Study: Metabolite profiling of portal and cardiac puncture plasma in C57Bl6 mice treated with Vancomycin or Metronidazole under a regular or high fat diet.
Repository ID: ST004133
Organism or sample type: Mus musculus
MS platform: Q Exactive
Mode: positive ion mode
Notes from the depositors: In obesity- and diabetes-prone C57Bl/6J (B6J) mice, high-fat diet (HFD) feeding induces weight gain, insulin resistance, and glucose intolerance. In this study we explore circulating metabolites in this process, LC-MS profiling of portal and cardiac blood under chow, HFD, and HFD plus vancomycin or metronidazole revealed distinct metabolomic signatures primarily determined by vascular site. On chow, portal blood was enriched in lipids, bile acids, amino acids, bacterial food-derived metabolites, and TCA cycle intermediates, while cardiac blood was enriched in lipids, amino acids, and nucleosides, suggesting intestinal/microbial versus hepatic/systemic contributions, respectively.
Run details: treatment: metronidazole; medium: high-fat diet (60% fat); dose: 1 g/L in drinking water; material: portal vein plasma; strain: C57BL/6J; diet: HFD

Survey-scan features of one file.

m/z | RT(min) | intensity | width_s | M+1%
378.282 | 1.83 | 1.8e6 | 4 | 23
286.163 | 1.83 | 7.5e5 | 3 | -
332.240 | 1.83 | 4.8e5 | 4 | -
173.132 | 1.83 | 4.0e5 | 4 | -
81.069 | 1.83 | 3.9e5 | 1 | -
254.145 | 1.83 | 3.4e5 | 4 | -
193.158 | 1.83 | 3.2e5 | 2 | -
361.219 | 1.83 | 3.2e5 | 2 | -
114.091 | 1.83 | 3.0e5 | 3 | -
611.244 | 1.83 | 2.6e5 | 2 | -
78.802 | 1.83 | 2.3e5 | 2 | -
285.108 | 1.83 | 2.3e5 | 2 | -
302.157 | 1.83 | 2.3e5 | 4 | -
133.064 | 1.83 | 1.9e5 | 4 | -
208.168 | 1.83 | 1.3e6 | 4 | 25
373.183 | 1.83 | 9.7e5 | 6 | 20
191.142 | 1.83 | 5.3e5 | 2 | -
209.176 | 1.83 | 4.3e5 | 3 | -
348.244 | 1.83 | 2.4e5 | 4 | -
387.190 | 1.84 | 9.7e5 | 3 | 35
86.096 | 1.84 | 5.3e5 | 1 | -
202.143 | 1.84 | 3.9e5 | 5 | -
125.059 | 1.84 | 3.3e5 | 3 | -
73.264 | 1.84 | 3.1e5 | 3 | -
284.192 | 1.84 | 3.0e5 | 4 | -
391.194 | 1.84 | 2.2e5 | 3 | -
408.220 | 1.84 | 1.2e6 | 3 | -
293.133 | 1.84 | 5.1e5 | 3 | -
445.240 | 1.84 | 4.3e5 | 3 | -
274.165 | 1.84 | 4.3e5 | 5 | -
248.184 | 1.84 | 4.0e5 | 4 | -
270.138 | 1.84 | 3.4e5 | 2 | -
394.222 | 1.84 | 3.4e5 | 2 | -
371.180 | 1.84 | 2.7e5 | 2 | -
480.277 | 1.84 | 2.7e5 | 3 | -
344.225 | 1.84 | 1.9e5 | 2 | -
253.142 | 1.85 | 2.4e6 | 5 | -
313.198 | 1.85 | 1.0e6 | 6 | 25
346.256 | 1.85 | 5.5e5 | 3 | -
394.204 | 1.85 | 5.4e5 | 3 | -
214.151 | 1.85 | 5.3e5 | 5 | -
311.123 | 1.85 | 5.0e5 | 3 | -
359.167 | 1.85 | 4.9e5 | 3 | -
331.209 | 1.85 | 4.9e5 | 3 | -
413.175 | 1.85 | 3.2e5 | 2 | -
143.069 | 1.85 | 3.2e5 | 3 | -
285.121 | 1.85 | 3.1e5 | 9 | -
263.126 | 1.85 | 2.5e5 | 1 | -
142.093 | 1.85 | 2.0e5 | 2 | -
283.188 | 1.85 | 1.5e6 | 4 | -
151.111 | 1.85 | 4.2e5 | 3 | -
265.142 | 1.85 | 2.7e5 | 4 | -
235.131 | 1.85 | 2.7e5 | 4 | -
480.210 | 1.85 | 2.0e5 | 3 | -
231.157 | 1.85 | 1.4e6 | 3 | 15
81.069 | 1.85 | 7.1e5 | 3 | -
176.070 | 1.85 | 5.1e5 | 3 | -
316.210 | 1.85 | 4.9e5 | 2 | -
323.181 | 1.85 | 4.8e5 | 3 | -
240.085 | 1.85 | 3.9e5 | 2 | -
212.127 | 1.85 | 2.4e5 | 3 | -
207.100 | 1.85 | 2.2e5 | 7 | -
111.020 | 1.85 | 1.9e5 | 2 | -
478.194 | 1.86 | 1.8e6 | 3 | 27
197.116 | 1.86 | 1.4e6 | 4 | 8
242.137 | 1.86 | 1.4e6 | 5 | 20
211.132 | 1.86 | 1.0e6 | 8 | -
179.106 | 1.86 | 6.2e5 | 3 | -
657.249 | 1.86 | 3.9e5 | 4 | -
380.188 | 1.86 | 3.5e5 | 2 | -
157.121 | 1.86 | 2.4e5 | 7 | -
429.281 | 1.86 | 2.0e5 | 3 | -
460.213 | 1.86 | 2.0e6 | 3 | 31
153.090 | 1.86 | 1.8e6 | 3 | 15
336.235 | 1.86 | 1.4e6 | 3 | 20
341.191 | 1.86 | 1.1e6 | 3 | -
192.137 | 1.86 | 8.3e5 | 2 | -
378.355 | 1.86 | 5.0e5 | 3 | -
129.054 | 1.86 | 4.9e5 | 3 | -
431.313 | 1.86 | 4.2e5 | 3 | 25
111.043 | 1.86 | 4.1e5 | 2 | -
147.064 | 1.86 | 3.2e5 | 2 | -
317.193 | 1.86 | 2.7e5 | 3 | -
190.049 | 1.86 | 2.4e5 | 2 | -
159.932 | 1.86 | 2.3e5 | 5 | -
420.220 | 1.86 | 2.1e5 | 5 | -
356.130 | 1.86 | 2.0e5 | 2 | -
300.187 | 1.86 | 1.9e5 | 2 | -
416.233 | 1.86 | 1.6e5 | 2 | -
155.069 | 1.87 | 2.4e6 | 3 | 14
364.266 | 1.87 | 4.3e5 | 3 | -
109.064 | 1.87 | 3.4e5 | 3 | -
265.998 | 1.87 | 2.6e5 | 3 | -
159.930 | 1.87 | 2.5e5 | 3 | -
221.077 | 1.87 | 2.5e5 | 2 | -
174.111 | 1.87 | 2.0e5 | 2 | -
639.727 | 1.87 | 1.9e5 | 4 | -
304.209 | 1.87 | 2.2e6 | 3 | 19
374.140 | 1.87 | 1.7e6 | 3 | 18
137.059 | 1.87 | 1.6e6 | 3 | 12
183.101 | 1.87 | 9.8e5 | 10 | -
364.339 | 1.87 | 9.0e5 | 3 | 31
250.163 | 1.87 | 7.8e5 | 2 | -
345.152 | 1.87 | 2.6e5 | 2 | -
212.148 | 1.87 | 2.4e5 | 2 | -
283.048 | 1.87 | 2.4e5 | 2 | -
70.010 | 1.87 | 2.4e5 | 2 | -
494.189 | 1.87 | 1.9e5 | 8 | -
279.017 | 1.88 | 2.5e6 | 4 | -
310.059 | 1.88 | 1.3e6 | 4 | -
282.028 | 1.88 | 7.6e5 | 3 | -
354.334 | 1.88 | 5.8e5 | 2 | -
224.090 | 1.88 | 5.1e5 | 2 | -
191.163 | 1.88 | 4.7e5 | 2 | -
127.075 | 1.88 | 4.3e5 | 3 | -
214.106 | 1.88 | 4.3e5 | 3 | -
373.219 | 1.88 | 2.9e5 | 1 | -
205.121 | 1.88 | 2.7e5 | 3 | -
501.985 | 1.88 | 2.0e5 | 1 | -
627.239 | 1.88 | 1.8e5 | 5 | -
248.147 | 1.88 | 2.0e6 | 3 | 13
190.106 | 1.88 | 9.5e5 | 2 | -
256.116 | 1.88 | 8.2e5 | 4 | -
137.095 | 1.88 | 8.0e5 | 10 | -
347.313 | 1.88 | 4.2e5 | 2 | -
165.090 | 1.88 | 4.1e5 | 5 | -
237.991 | 1.88 | 4.0e5 | 3 | -
251.162 | 1.88 | 3.2e5 | 3 | -
223.975 | 1.88 | 2.8e5 | 3 | -
95.049 | 1.88 | 2.6e5 | 2 | -
217.142 | 1.88 | 2.4e5 | 2 | -
323.083 | 1.88 | 2.3e5 | 2 | -
71.794 | 1.88 | 2.3e5 | 2 | -
141.054 | 1.89 | 2.3e6 | 2 | 5
244.153 | 1.89 | 2.1e6 | 4 | -
285.167 | 1.89 | 1.7e6 | 6 | 17
113.059 | 1.89 | 1.6e6 | 4 | -
149.059 | 1.89 | 1.1e6 | 2 | -
325.116 | 1.89 | 8.4e5 | 5 | -
163.074 | 1.89 | 6.0e5 | 4 | -
181.085 | 1.89 | 5.3e5 | 3 | -
212.091 | 1.89 | 4.9e5 | 3 | -
295.012 | 1.89 | 3.2e5 | 2 | -
93.069 | 1.89 | 3.0e5 | 2 | -
501.302 | 1.89 | 2.7e5 | 1 | -
538.215 | 1.89 | 2.2e5 | 3 | -
343.126 | 1.89 | 2.2e5 | 3 | -
452.246 | 1.89 | 1.7e5 | 1 | -
361.173 | 1.89 | 1.9e6 | 3 | 27
352.318 | 1.89 | 9.1e5 | 2 | 33
121.064 | 1.89 | 8.3e5 | 3 | -
350.324 | 1.89 | 8.2e5 | 2 | -
249.204 | 1.89 | 7.7e5 | 2 | -
100.075 | 1.89 | 6.1e5 | 3 | -
258.205 | 1.89 | 5.4e5 | 3 | -
358.146 | 1.89 | 5.3e5 | 2 | -
220.059 | 1.89 | 5.0e5 | 3 | -
459.256 | 1.89 | 3.0e5 | 3 | -
440.309 | 1.89 | 2.4e5 | 2 | -
415.266 | 1.89 | 2.4e5 | 2 | -
203.104 | 1.89 | 2.0e5 | 2 | -
111.080 | 1.89 | 2.0e5 | 2 | -
267.118 | 1.89 | 2.1e6 | 2 | 19
336.308 | 1.89 | 1.6e6 | 2 | 18
167.069 | 1.89 | 1.3e6 | 5 | 7
219.122 | 1.89 | 6.1e5 | 3 | -
226.106 | 1.89 | 6.0e5 | 4 | -
228.231 | 1.89 | 3.6e5 | 2 | -
101.023 | 1.89 | 3.4e5 | 2 | -
333.297 | 1.89 | 3.1e5 | 2 | -
387.234 | 1.89 | 2.5e5 | 3 | -
299.136 | 1.89 | 2.5e5 | 2 | -
180.068 | 1.89 | 2.4e5 | 1 | -
433.277 | 1.89 | 2.2e5 | 1 | -
158.153 | 1.90 | 1.2e6 | 3 | -
319.282 | 1.90 | 8.7e5 | 2 | -
261.204 | 1.90 | 6.1e5 | 2 | -
79.054 | 1.90 | 4.8e5 | 3 | -
211.095 | 1.90 | 4.8e5 | 6 | -
401.251 | 1.90 | 4.0e5 | 2 | -
85.027 | 1.90 | 2.6e5 | 3 | -
448.230 | 1.90 | 2.4e5 | 2 | -
639.740 | 1.90 | 2.4e5 | 3 | -
431.225 | 1.90 | 2.1e5 | 1 | -
232.153 | 1.90 | 1.8e6 | 2 | -
209.077 | 1.90 | 1.5e6 | 2 | -
105.069 | 1.90 | 1.2e6 | 2 | -
291.251 | 1.90 | 9.2e5 | 2 | -
125.059 | 1.90 | 8.8e5 | 2 | -
283.092 | 1.90 | 5.3e5 | 1 | -
393.162 | 1.90 | 5.1e5 | 2 | -
303.178 | 1.90 | 4.8e5 | 4 | -
97.064 | 1.90 | 3.4e5 | 3 | -
311.123 | 1.90 | 3.2e5 | 1 | -
441.245 | 1.90 | 3.0e5 | 3 | -
403.147 | 1.90 | 2.2e5 | 1 | -
118.086 | 1.90 | 2.2e5 | 2 | -
229.106 | 1.90 | 2.1e5 | 1 | -
95.085 | 1.91 | 1.9e6 | 3 | 5
258.168 | 1.91 | 1.4e6 | 2 | 16
308.277 | 1.91 | 1.2e6 | 2 | 24
81.069 | 1.91 | 1.0e6 | 2 | -
237.147 | 1.91 | 1.0e6 | 3 | -
118.064 | 1.91 | 9.4e5 | 8 | 11
414.172 | 1.91 | 8.3e5 | 2 | 38
313.160 | 1.91 | 7.5e5 | 2 | -
149.095 | 1.91 | 5.1e5 | 3 | -
346.165 | 1.91 | 4.7e5 | 2 | -
127.111 | 1.91 | 4.6e5 | 2 | -
191.106 | 1.91 | 4.3e5 | 4 | -
359.203 | 1.91 | 3.6e5 | 3 | -
210.111 | 1.91 | 3.5e5 | 3 | -
235.092 | 1.91 | 3.4e5 | 1 | -
345.188 | 1.91 | 2.3e5 | 2 | -
371.121 | 1.91 | 2.2e5 | 3 | -
195.101 | 1.91 | 2.7e6 | 2 | 13
177.090 | 1.91 | 2.1e6 | 2 | 14
432.182 | 1.91 | 8.3e5 | 2 | -
209.116 | 1.91 | 7.8e5 | 7 | -
257.137 | 1.91 | 6.7e5 | 6 | -
133.064 | 1.91 | 5.6e5 | 2 | -
336.323 | 1.91 | 4.2e5 | 2 | -
233.173 | 1.91 | 3.8e5 | 2 | -
299.145 | 1.91 | 3.0e5 | 2 | -
200.091 | 1.91 | 2.3e5 | 3 | -
427.229 | 1.91 | 2.1e5 | 2 | -
294.189 | 1.92 | 9.7e5 | 2 | -
422.381 | 1.92 | 5.7e5 | 2 | -
167.106 | 1.92 | 4.8e5 | 13 | -
731.521 | 1.92 | 3.5e5 | 2 | -
76.383 | 1.92 | 3.1e5 | 2 | -
347.121 | 1.92 | 2.3e5 | 2 | -
639.732 | 1.92 | 2.2e5 | 3 | -
198.112 | 1.92 | 2.2e5 | 2 | -
255.111 | 1.92 | 2.6e6 | 2 | -
277.163 | 1.92 | 2.1e6 | 2 | 15
253.118 | 1.92 | 2.0e6 | 2 | 12
380.334 | 1.92 | 1.1e6 | 2 | 19
408.366 | 1.92 | 7.9e5 | 2 | -
394.350 | 1.92 | 6.8e5 | 2 | -
205.106 | 1.92 | 6.3e5 | 2 | -
247.189 | 1.92 | 5.7e5 | 2 | -
345.142 | 1.92 | 5.2e5 | 2 | -
708.446 | 1.92 | 5.1e5 | 2 | -
166.085 | 1.92 | 3.9e5 | 3 | -
313.116 | 1.92 | 3.4e5 | 2 | -
326.303 | 1.92 | 2.9e5 | 2 | -
466.407 | 1.92 | 2.8e5 | 2 | -
496.418 | 1.92 | 2.5e5 | 2 | -
179.142 | 1.92 | 2.3e5 | 2 | -
240.194 | 1.92 | 2.2e5 | 1 | -
458.345 | 1.92 | 2.0e5 | 2 | -
324.287 | 1.92 | 1.7e5 | 2 | -
615.428 | 1.93 | 2.2e6 | 2 | 37
755.553 | 1.93 | 2.0e6 | 2 | 52
402.085 | 1.93 | 1.8e6 | 2 | 19
389.151 | 1.93 | 1.7e6 | 2 | 18
289.162 | 1.93 | 1.3e6 | 2 | 14
700.566 | 1.93 | 1.3e6 | 2 | 42
234.132 | 1.93 | 1.2e6 | 2 | -
668.453 | 1.93 | 1.1e6 | 2 | 38
738.527 | 1.93 | 1.1e6 | 2 | 43
386.140 | 1.93 | 7.9e5 | 2 | -
462.264 | 1.93 | 7.3e5 | 2 | 27
193.158 | 1.93 | 6.5e5 | 2 | -
280.173 | 1.93 | 6.2e5 | 2 | -
438.376 | 1.93 | 5.6e5 | 2 | -
263.147 | 1.93 | 5.6e5 | 2 | -
359.121 | 1.93 | 5.4e5 | 2 | -
783.584 | 1.93 | 5.2e5 | 2 | 43
347.158 | 1.93 | 5.0e5 | 2 | -
352.303 | 1.93 | 4.8e5 | 3 | -
424.360 | 1.93 | 4.8e5 | 2 | -
377.168 | 1.93 | 4.7e5 | 2 | -
784.659 | 1.93 | 4.4e5 | 2 | 42
209.153 | 1.93 | 3.7e5 | 3 | -
300.287 | 1.93 | 3.2e5 | 2 | -
734.571 | 1.93 | 3.2e5 | 1 | -
344.094 | 1.93 | 3.0e5 | 2 | -
716.560 | 1.93 | 2.9e5 | 1 | -
682.555 | 1.93 | 2.8e5 | 2 | -
363.308 | 1.93 | 2.6e5 | 2 | -
363.152 | 1.93 | 2.5e5 | 2 | -
396.329 | 1.93 | 2.5e5 | 2 | -
366.318 | 1.93 | 2.5e5 | 2 | -
344.130 | 1.93 | 2.3e5 | 2 | -
219.158 | 1.93 | 2.2e5 | 3 | -
249.132 | 1.93 | 2.2e5 | 2 | -
405.126 | 1.93 | 2.2e5 | 2 | -
559.170 | 1.93 | 2.1e5 | 2 | -
121.100 | 1.93 | 1.9e5 | 3 | -
391.339 | 1.93 | 1.7e5 | 1 | -
410.345 | 1.93 | 1.7e5 | 2 | -
333.142 | 1.93 | 2.4e6 | 2 | 22
244.189 | 1.93 | 2.1e6 | 2 | 17
226.179 | 1.93 | 2.0e6 | 2 | 15
76.272 | 1.93 | 1.6e6 | 2 | -
424.303 | 1.93 | 1.4e6 | 2 | 33
220.117 | 1.93 | 1.2e6 | 2 | -
361.137 | 1.93 | 1.1e6 | 2 | 26
211.168 | 1.93 | 8.9e5 | 2 | -
76.271 | 1.93 | 8.5e5 | 2 | -
203.090 | 1.93 | 8.4e5 | 6 | -
163.132 | 1.93 | 8.4e5 | 179 | -
198.075 | 1.93 | 7.9e5 | 2 | -
242.210 | 1.93 | 7.2e5 | 3 | -
139.075 | 1.93 | 7.1e5 | 8 | -
256.225 | 1.93 | 5.8e5 | 2 | -
501.051 | 1.93 | 5.4e5 | 1 | -
342.064 | 1.93 | 5.3e5 | 2 | -
76.384 | 1.93 | 5.2e5 | 2 | -
389.266 | 1.93 | 5.0e5 | 2 | -
258.058 | 1.93 | 4.1e5 | 3 | -
370.059 | 1.93 | 4.0e5 | 2 | -
175.147 | 1.93 | 4.0e5 | 2 | -
405.261 | 1.93 | 3.8e5 | 2 | -
417.183 | 1.93 | 3.7e5 | 2 | -
172.169 | 1.93 | 3.7e5 | 2 | -
353.245 | 1.93 | 3.6e5 | 2 | -
152.070 | 1.93 | 3.3e5 | 4 | -
215.163 | 1.93 | 3.0e5 | 3 | -
150.091 | 1.93 | 2.9e5 | 2 | -
197.153 | 1.93 | 2.7e5 | 2 | -
212.163 | 1.93 | 2.6e5 | 2 | -
190.143 | 1.93 | 2.6e5 | 4 | -
243.205 | 1.93 | 2.6e5 | 2 | -
515.312 | 1.93 | 2.6e5 | 2 | -
377.132 | 1.93 | 2.5e5 | 2 | -
718.575 | 1.93 | 2.5e5 | 2 | -
178.085 | 1.93 | 2.4e5 | 3 | -
306.189 | 1.93 | 2.3e5 | 4 | -
319.127 | 1.93 | 2.1e5 | 2 | -
256.189 | 1.93 | 1.9e5 | 3 | -
766.558 | 1.93 | 1.9e5 | 2 | -
468.387 | 1.93 | 1.9e5 | 1 | -
472.225 | 1.93 | 1.9e5 | 1 | -
540.231 | 1.93 | 1.8e5 | 3 | -
331.127 | 1.93 | 1.6e5 | 2 | -
426.319 | 1.93 | 2.5e6 | 3 | 26
181.025 | 1.93 | 1.8e6 | 3 | -
347.219 | 1.93 | 1.3e6 | 2 | 19
391.281 | 1.93 | 8.3e5 | 3 | -
173.116 | 1.93 | 7.7e5 | 5 | -
353.230 | 1.93 | 6.3e5 | 2 | -
407.276 | 1.93 | 5.3e5 | 2 | 28
328.319 | 1.93 | 4.9e5 | 2 | -
200.200 | 1.93 | 4.5e5 | 3 | -
302.230 | 1.93 | 4.5e5 | 2 | -
232.042 | 1.93 | 4.4e5 | 1 | -
452.392 | 1.93 | 4.1e5 | 2 | -
154.085 | 1.93 | 2.8e5 | 3 | -
511.346 | 1.93 | 2.5e5 | 1 | -
115.075 | 1.93 | 2.3e5 | 5 | -
482.402 | 1.93 | 2.1e5 | 1 | -
169.121 | 1.93 | 2.1e5 | 3 | -
167.046 | 1.93 | 2.0e5 | 2 | -
183.077 | 1.93 | 1.8e5 | 2 | -
172.132 | 1.93 | 1.7e5 | 4 | -
246.058 | 1.94 | 1.4e6 | 2 | -
198.052 | 1.94 | 1.2e6 | 3 | -
71.085 | 1.94 | 9.7e5 | 3 | -
373.271 | 1.94 | 9.4e5 | 2 | 26
531.307 | 1.94 | 6.0e5 | 3 | 52
355.260 | 1.94 | 5.2e5 | 3 | -
288.215 | 1.94 | 3.8e5 | 3 | -
287.194 | 1.94 | 3.7e5 | 3 | -
496.270 | 1.94 | 3.6e5 | 2 | -
216.158 | 1.94 | 3.6e5 | 2 | -
84.080 | 1.94 | 3.5e5 | 2 | -
279.230 | 1.94 | 2.1e5 | 2 | -
198.148 | 1.94 | 2.1e5 | 2 | -
346.146 | 1.94 | 1.9e5 | 2 | -
230.046 | 1.94 | 1.8e5 | 2 | -
143.106 | 1.94 | 1.7e5 | 4 | -
287.084 | 1.94 | 1.6e5 | 1 | -
247.053 | 1.94 | 1.6e5 | 3 | -
216.195 | 1.94 | 3.8e5 | 3 | -
274.199 | 1.94 | 3.2e5 | 4 | -
242.173 | 1.94 | 2.1e5 | 3 | -
278.158 | 1.94 | 1.9e5 | 4 | -
127.038 | 1.94 | 1.6e5 | 5 | -
131.106 | 1.95 | 2.6e5 | 4 | -
647.153 | 1.95 | 3.0e5 | 3 | 41
261.131 | 1.95 | 2.9e5 | 4 | -
87.044 | 1.95 | 1.6e5 | 3 | -
207.158 | 1.96 | 2.0e6 | 5 | 11
332.329 | 1.96 | 4.1e5 | 5 | -
344.225 | 1.96 | 3.3e5 | 12 | -
131.533 | 1.96 | 2.5e5 | 4 | -
247.061 | 1.96 | 1.6e5 | 3 | -
300.199 | 1.96 | 6.1e5 | 16 | -
682.121 | 1.96 | 5.8e5 | 3 | 67
269.184 | 1.96 | 3.8e5 | 4 | -
131.117 | 1.96 | 1.8e5 | 3 | -
111.020 | 1.97 | 2.2e5 | 3 | -
130.158 | 1.97 | 1.6e5 | 5 | -
244.062 | 1.97 | 1.0e6 | 5 | 13
304.297 | 1.97 | 6.0e5 | 5 | 23
283.173 | 1.97 | 3.8e5 | 10 | -
262.178 | 1.97 | 3.3e5 | 5 | -
